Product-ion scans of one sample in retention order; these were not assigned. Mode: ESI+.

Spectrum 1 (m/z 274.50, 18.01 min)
149.023 100
150.026 11
205.084 8
251.188 4
253.216 6
256.298 10
270.314 14

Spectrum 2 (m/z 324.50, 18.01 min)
88.075 10
91.054 10
106.087 15
112.896 10
119.087 17
131.088 9
147.080 100
148.085 12
199.166 12
209.108 8
212.236 14
217.198 9
235.162 9
251.197 9
255.234 22
277.217 9
279.231 11
283.058 10
285.193 8
291.240 11
293.209 23
295.230 17
301.141 11
303.230 24
304.300 89
305.307 19
307.174 12
307.240 21
309.209 12
312.329 13
314.348 16
316.282 90
317.114 13
317.291 20
321.233 13
322.263 8

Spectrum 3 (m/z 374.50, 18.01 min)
129.053 22
147.077 30
148.090 19
149.024 100
175.145 14
197.932 14
219.107 22
223.172 16
267.005 31
278.225 14
279.155 17
296.308 15
303.227 16
304.256 14
321.257 38
323.152 15
333.254 14
339.251 20
341.094 15
349.283 25
352.230 16
354.242 54
355.137 23
355.259 28
357.260 16
359.293 25
362.251 15
363.193 19
363.304 51
365.290 16
367.301 15
369.288 21
371.111 24
371.255 16
371.312 23
372.318 41

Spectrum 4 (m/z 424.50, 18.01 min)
85.027 10
97.064 14
121.101 6
133.098 9
147.116 8
151.100 6
157.102 7
159.117 8
161.132 6
171.118 6
177.125 22
185.127 7
215.144 7
251.183 7
266.287 21
269.192 17
279.229 15
281.220 7
284.295 13
297.221 9
319.281 19
322.311 8
367.300 30
368.300 11
377.282 22
378.284 8
395.292 100
396.296 38
397.297 11
410.312 6
411.317 7
413.303 68
414.308 25
415.308 8
419.313 7
420.289 11

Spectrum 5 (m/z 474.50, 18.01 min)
60.080 5
86.095 19
104.106 97
105.109 8
124.999 39
133.085 5
166.064 22
181.026 27
184.073 100
185.076 11
195.126 5
240.101 29
339.291 31
340.294 7
341.021 9
363.312 40
364.316 10
380.337 11
401.270 25
402.273 5
403.277 5
429.091 7
429.336 15
430.090 5
431.316 9
437.333 6
445.126 14
446.126 5
447.348 17
453.297 6
455.338 6
462.301 14
463.318 6
464.343 6
465.355 8
469.271 11

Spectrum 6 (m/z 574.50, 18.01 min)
104.107 17
501.238 47
502.241 28
503.237 8
522.358 12
560.310 100
561.315 70
562.314 45
563.314 12

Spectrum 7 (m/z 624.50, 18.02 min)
104.108 10
221.086 11
227.200 19
281.056 7
355.071 39
356.076 13
357.072 7
485.266 19
501.240 22
518.310 8
520.313 10
522.352 14
544.337 42
545.343 13
557.169 8
560.316 100
561.314 46
562.317 16
583.412 8
600.436 10
601.290 7
606.355 7
608.444 8
610.188 44
610.369 8
611.191 41
612.188 27
613.187 15
614.178 9
616.180 28
616.453 8
617.177 12
618.273 14
619.464 7
621.361 34
622.362 10

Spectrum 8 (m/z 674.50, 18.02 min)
184.072 19
227.202 21
341.022 14
355.070 18
371.112 11
429.085 23
430.092 15
485.267 11
501.240 21
518.304 22
519.181 11
520.314 24
522.360 10
544.339 24
560.306 100
561.311 25
562.311 12
616.177 26
643.460 11
651.414 12
653.424 19
654.417 13
655.372 11
657.318 16
657.401 12
658.349 13
658.474 15
660.484 43
661.499 12
662.447 11
663.436 14
663.501 10
665.388 83
666.390 36
667.402 12
671.465 23

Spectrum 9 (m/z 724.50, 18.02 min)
104.106 7
177.115 7
184.073 58
227.201 7
501.236 12
518.304 7
520.315 24
521.313 7
522.351 7
544.334 10
545.334 6
560.311 100
561.308 34
562.311 21
687.480 10
701.376 9
701.555 11
702.354 9
702.461 7
703.579 59
704.521 87
705.524 40
705.591 9
706.512 7
708.182 9
709.408 64
710.167 8
710.421 24
711.185 10
711.419 10
713.383 10
714.333 9
715.474 14
720.396 8
721.446 9
724.496 11

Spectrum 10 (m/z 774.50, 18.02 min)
184.070 21
501.231 9
518.300 11
520.316 17
544.334 15
557.227 10
560.310 100
561.317 37
562.309 20
751.451 14
752.366 8
753.434 84
754.443 34
755.435 14
756.547 18
757.289 9
757.570 10
758.209 10
759.222 20
759.406 9
759.511 11
760.242 16
760.519 9
761.203 8
763.403 9
764.519 9
766.128 11
766.520 11
767.538 23
768.127 11
768.542 13
769.464 50
770.472 15
771.452 14
772.389 8

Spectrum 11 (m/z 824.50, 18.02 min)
501.237 11
502.323 11
504.344 10
518.301 27
519.169 6
519.304 9
520.316 26
521.316 10
522.347 9
544.334 41
545.354 9
560.311 100
561.313 26
562.311 10
566.524 6
800.500 6
802.087 7
804.410 10
804.559 40
805.476 7
805.562 10
806.563 14
807.568 6
810.518 8
812.535 8
813.493 22
814.504 10
815.503 7
816.532 11
817.631 8
818.378 8
818.489 13
819.505 5
820.563 23
821.569 11
822.548 8

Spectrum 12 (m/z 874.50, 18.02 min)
431.315 6
501.240 20
518.302 11
520.316 16
521.323 11
544.338 33
545.346 10
560.317 100
561.319 33
562.320 11
563.327 6
851.465 4
852.790 7
854.500 6
855.423 4
855.538 9
856.518 5
857.521 8
858.515 6
859.464 5
860.514 7
861.421 6
862.615 6
864.590 12
866.514 8
869.526 8
870.560 8
871.431 4
872.420 7
872.482 5

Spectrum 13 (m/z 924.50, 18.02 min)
480.341 16
481.347 5
482.362 6
501.237 10
502.331 18
504.346 21
505.354 6
518.305 30
519.180 7
519.313 9
520.318 36
521.327 5
522.360 17
544.335 36
545.348 7
560.315 100
561.317 30
562.318 16
605.552 4
901.528 5
902.047 5
905.555 7
906.566 4
906.873 4
907.254 5
907.563 7
908.499 5
909.493 6
912.616 8
915.997 6
916.535 5
916.988 6
917.962 5
922.010 7
922.730 5

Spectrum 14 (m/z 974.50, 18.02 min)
480.343 7
482.364 6
501.238 4
502.329 6
503.337 4
504.342 9
518.303 14
520.317 26
521.324 8
522.355 29
523.360 8
544.340 49
545.343 18
560.313 100
561.319 33
562.314 15
952.527 5
959.668 7
961.699 6
963.724 7
966.579 4
972.641 14

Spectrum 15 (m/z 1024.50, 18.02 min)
480.347 5
482.359 7
483.366 5
504.338 7
518.300 14
519.303 4
520.313 19
521.319 8
522.356 51
523.356 20
544.335 42
545.340 13
560.312 100
561.315 33
562.314 13
1000.651 7
1001.693 52
1002.569 10
1002.698 26
1003.572 7
1003.711 55
1004.709 29
1005.708 10
1007.918 4
1010.601 4
1012.619 6
1016.679 10
1017.682 12
1018.692 9
1019.693 5

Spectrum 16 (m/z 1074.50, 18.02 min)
501.239 4
518.301 6
519.179 4
520.317 9
522.345 6
544.335 33
545.342 10
560.315 100
561.315 34
562.309 13
1054.707 5
1055.686 8
1056.492 5
1057.742 5
1059.283 4
1061.685 5
1062.669 5
1063.596 4
1064.641 4
1065.692 73
1066.696 45
1067.704 17
1068.698 5
1072.538 5

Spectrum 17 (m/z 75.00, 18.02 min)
53.002 10
53.040 5
55.055 11
58.064 5
59.049 100
60.048 8
61.030 5
69.045 20
70.066 10
72.080 5

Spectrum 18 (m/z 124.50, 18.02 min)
51.024 6
55.053 8
58.066 56
59.049 35
59.073 22
65.038 27
66.041 7
67.046 7
70.067 8
72.080 16
73.065 28
77.039 11
79.053 12
81.072 4
91.053 11
93.055 4
103.055 10
107.070 6
108.082 7
109.013 5
109.076 8
110.067 5
114.093 16
116.069 6
117.073 9
118.087 100
119.092 18
121.031 18
122.095 15

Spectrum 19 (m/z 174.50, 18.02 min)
57.070 11
59.049 11
67.054 12
73.067 16
77.041 8
91.056 8
93.068 10
102.091 17
105.070 9
107.089 9
123.118 10
127.046 10
131.086 10
133.068 10
133.103 8
135.047 33
135.097 23
136.107 12
137.127 8
141.061 9
142.074 9
143.078 9
149.026 46
149.118 10
150.028 14
153.130 10
158.103 10
158.155 100
159.160 12
161.097 9
162.115 16
163.040 12
163.121 15
164.123 18
170.097 14
171.149 9

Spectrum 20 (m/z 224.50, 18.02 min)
55.054 10
73.064 11
77.039 11
81.068 9
91.053 18
93.070 13
95.084 16
117.067 11
121.063 11
129.068 15
131.087 9
133.098 12
140.997 10
145.102 12
149.022 66
153.077 13
155.071 9
158.026 13
159.063 25
165.053 13
173.080 12
177.056 10
177.125 16
179.140 13
205.157 100
206.161 10
207.169 20
208.169 9
211.205 10
212.147 10
214.092 10
217.106 20
217.150 10
218.113 11
219.173 23
220.179 38

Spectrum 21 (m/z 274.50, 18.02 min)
57.069 6
67.053 5
81.070 5
95.084 6
105.069 5
121.028 5
149.021 100
150.025 10
201.044 5
205.085 6
253.214 5
256.298 11
270.313 11

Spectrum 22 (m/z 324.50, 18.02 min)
67.055 8
88.077 8
91.055 16
106.086 26
112.896 10
119.090 8
133.103 9
147.081 100
148.084 12
151.103 10
197.930 9
212.236 11
255.235 19
265.176 9
279.237 13
285.170 8
287.209 8
289.212 9
291.256 15
293.220 9
302.267 13
303.236 13
304.300 89
305.192 11
305.305 32
307.226 10
309.237 10
313.232 10
315.195 13
316.286 60
317.116 9
317.292 14
318.310 13
319.155 9
321.257 17
322.294 12

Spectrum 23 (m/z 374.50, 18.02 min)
129.054 19
133.091 20
135.116 15
147.080 38
149.022 100
157.093 17
161.133 16
173.143 17
228.232 16
266.997 24
303.232 18
307.257 15
317.213 17
327.240 24
335.275 28
339.282 25
347.262 15
349.279 20
352.238 21
353.185 15
353.265 17
354.244 24
355.076 58
355.124 17
355.241 24
357.059 16
359.332 16
363.303 78
364.313 18
365.199 47
365.289 19
366.293 21
367.303 19
371.110 63
372.113 22
372.302 24

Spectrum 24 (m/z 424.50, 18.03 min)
85.028 10
97.064 12
121.066 5
133.097 10
147.117 7
159.118 5
171.117 7
175.113 5
177.128 19
266.285 17
269.190 16
271.206 6
279.229 11
284.295 11
297.221 12
317.247 6
319.284 10
357.240 6
367.300 26
368.306 7
369.309 6
377.284 21
378.284 6
391.277 6
395.293 100
396.299 41
397.308 9
401.279 6
409.286 7
410.295 8
412.338 7
413.305 63
414.310 19
415.308 7
420.291 11
421.301 5

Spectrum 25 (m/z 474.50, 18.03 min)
60.080 6
86.095 23
104.106 98
105.110 9
124.999 35
133.087 7
166.062 20
181.025 29
184.072 100
185.076 10
195.122 5
240.099 32
279.235 5
339.290 27
340.291 6
341.017 9
363.314 34
364.314 7
380.340 9
385.297 6
401.268 25
402.269 7
429.336 15
430.340 7
431.315 6
437.329 7
443.313 5
445.122 10
446.124 6
447.347 21
453.302 5
460.294 7
462.300 15
463.322 10
465.358 8
469.275 8

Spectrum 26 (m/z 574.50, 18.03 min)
104.107 18
501.241 52
502.245 17
503.240 8
522.358 12
523.360 5
560.313 100
561.319 69
562.318 49
563.320 12

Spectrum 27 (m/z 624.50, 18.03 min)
104.108 8
221.083 7
227.202 14
355.069 29
356.068 11
357.072 7
485.265 11
501.236 18
518.294 10
520.322 9
522.353 7
544.336 30
545.346 10
560.313 100
561.317 37
562.316 15
600.430 11
601.450 8
602.302 8
605.378 6
606.360 11
607.371 7
610.183 44
610.330 10
611.185 31
612.178 25
613.186 8
614.188 6
616.173 38
617.175 15
617.453 6
618.263 20
619.263 6
620.262 6
621.353 33
622.374 11

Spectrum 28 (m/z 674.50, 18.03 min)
184.073 17
227.201 17
341.016 10
355.075 13
429.093 14
430.090 10
431.075 9
501.235 18
518.302 21
520.313 18
521.333 13
522.333 10
544.330 24
560.311 100
561.308 38
562.311 22
616.173 30
617.179 20
643.452 16
652.390 12
653.429 14
654.137 16
657.345 12
658.480 11
660.486 59
661.494 31
662.409 10
663.405 11
663.487 12
665.387 98
666.387 27
667.390 26
671.466 24
672.316 18

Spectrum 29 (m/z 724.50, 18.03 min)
133.084 11
177.112 7
184.072 62
227.198 10
336.690 6
431.317 7
501.235 18
518.302 17
520.315 13
522.357 6
544.329 17
560.305 100
561.310 41
562.315 7
687.491 9
688.481 7
701.410 6
701.557 11
703.447 7
703.572 64
704.510 89
705.520 47
706.326 9
706.536 12
707.402 9
708.168 9
709.415 70
710.418 19
710.480 7
711.408 11
712.418 10
715.483 19
718.353 7
721.436 10
722.513 7

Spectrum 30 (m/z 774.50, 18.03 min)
184.072 23
281.057 8
501.238 21
504.347 9
518.302 19
520.323 24
544.335 18
545.338 17
560.314 100
561.318 48
634.244 10
751.457 8
751.602 8
752.197 11
753.442 88
754.448 36
755.435 17
755.510 13
756.565 15
757.553 21
758.226 19
759.224 15
759.513 15
760.228 23
762.482 8
765.288 8
766.136 13
766.538 12
767.445 14
767.554 8
768.157 10
769.474 58
770.489 30
771.397 8
771.489 12

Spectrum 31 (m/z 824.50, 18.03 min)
184.073 6
371.107 5
501.241 14
502.334 10
504.346 9
518.297 23
519.311 9
520.313 23
521.325 11
544.343 20
545.343 13
560.317 100
561.319 18
562.311 12
567.540 5
804.563 34
805.576 13
806.570 11
807.018 6
807.586 7
808.452 6
809.459 8
809.541 8
811.517 9
812.531 6
813.507 21
814.492 11
815.486 13
819.527 9
820.556 33
821.551 20
822.553 9

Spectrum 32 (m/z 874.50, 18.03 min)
431.326 5
485.273 4
501.240 10
504.347 5
518.301 12
519.182 5
519.304 6
520.315 15
544.339 27
545.341 13
560.313 100
561.314 36
562.319 11
851.454 7
852.446 4
854.485 6
857.513 7
858.549 6
868.538 5
869.458 5
869.503 6
871.405 7
871.531 5

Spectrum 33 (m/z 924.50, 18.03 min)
482.355 5
501.243 10
502.325 22
503.190 7
503.327 5
504.339 24
505.346 7
518.301 38
519.178 6
519.308 9
520.317 33
521.314 10
522.342 6
544.336 26
545.335 10
560.313 100
561.312 35
562.314 6
616.187 5
901.536 6
903.446 6
904.461 6
905.520 7
908.473 12
909.462 10
910.068 5
911.353 8
911.492 5
914.017 5
915.993 6
917.579 6
918.005 5
919.536 5
919.985 7
921.623 6
924.503 8

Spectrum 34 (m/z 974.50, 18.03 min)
480.344 7
482.359 5
501.237 6
502.326 7
504.343 7
518.297 20
519.310 4
520.315 24
521.326 7
522.356 39
523.361 10
544.334 54
545.333 14
560.311 100
561.315 36
562.314 13
959.682 5
961.694 7
962.691 8
963.719 7
972.632 19

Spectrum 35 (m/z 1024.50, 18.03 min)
480.342 6
482.363 6
501.238 5
504.349 7
518.300 14
519.303 5
520.317 20
521.323 5
522.358 45
523.362 14
544.338 45
545.338 15
560.311 100
561.313 35
562.312 16
1001.698 56
1002.598 12
1002.688 32
1003.711 47
1004.713 29
1005.736 5
1012.616 6
1016.657 7
1017.687 12
1018.691 6

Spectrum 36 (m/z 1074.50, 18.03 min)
501.242 5
518.300 13
519.302 5
520.319 13
521.326 5
522.356 10
544.338 35
545.339 9
560.315 100
561.318 36
562.316 12
563.322 4
1050.944 5
1052.678 6
1054.602 6
1055.686 10
1056.644 6
1057.636 5
1058.702 5
1060.710 4
1061.654 9
1062.657 7
1063.647 9
1064.697 4
1065.687 58
1066.699 45
1067.698 24
1068.713 12
1069.433 4
1069.686 6
1070.618 4
1072.554 5

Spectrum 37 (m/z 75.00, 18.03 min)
51.024 4
53.000 12
53.036 4
58.874 4
59.048 100
60.043 13
60.077 5
61.027 9
61.055 6
65.037 11
69.043 18
70.061 7
72.081 6

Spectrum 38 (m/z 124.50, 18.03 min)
51.023 5
55.054 5
57.055 6
58.033 7
58.065 63
59.049 35
59.072 18
61.028 6
64.922 4
65.037 19
69.071 6
72.080 13
73.064 17
77.038 15
78.046 6
79.050 7
80.051 5
91.053 15
93.034 5
93.063 5
94.058 9
102.086 4
103.058 6
105.069 7
107.074 6
108.081 5
109.009 6
109.101 12
115.053 7
117.071 13
118.086 100
119.087 15
121.027 13
121.085 6
122.025 6
122.093 12

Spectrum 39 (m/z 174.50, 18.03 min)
55.054 10
57.070 13
59.047 9
69.069 9
70.066 9
73.064 19
77.039 17
89.059 17
91.054 13
95.084 9
102.089 11
105.069 14
106.069 9
107.047 11
107.082 20
117.057 16
121.027 12
131.079 10
133.065 19
133.098 11
135.043 46
135.107 24
149.023 48
151.111 13
158.098 11
158.154 100
159.085 11
159.154 14
161.098 10
162.117 14
163.040 14
163.118 15
164.143 16
170.099 17
171.083 12
171.147 14

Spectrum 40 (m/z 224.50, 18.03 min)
57.068 15
73.065 14
77.037 17
81.068 14
91.052 25
93.066 14
95.084 21
119.047 18
119.086 17
121.026 15
121.100 15
129.068 21
131.083 33
145.101 17
149.021 100
159.064 23
161.095 14
165.055 19
173.086 14
177.053 13
177.122 22
182.114 15
185.112 13
189.052 18
203.142 14
204.137 19
205.094 13
205.157 83
206.162 23
207.169 16
213.153 18
217.104 24
218.110 15
219.175 15
220.179 44
222.109 23

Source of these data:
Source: Homo sapiens
MS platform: TripleTOF 5600+
Clinical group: NASH with hepatocellular carcinoma
Method: SWATH positive mode
Material: serum
Title: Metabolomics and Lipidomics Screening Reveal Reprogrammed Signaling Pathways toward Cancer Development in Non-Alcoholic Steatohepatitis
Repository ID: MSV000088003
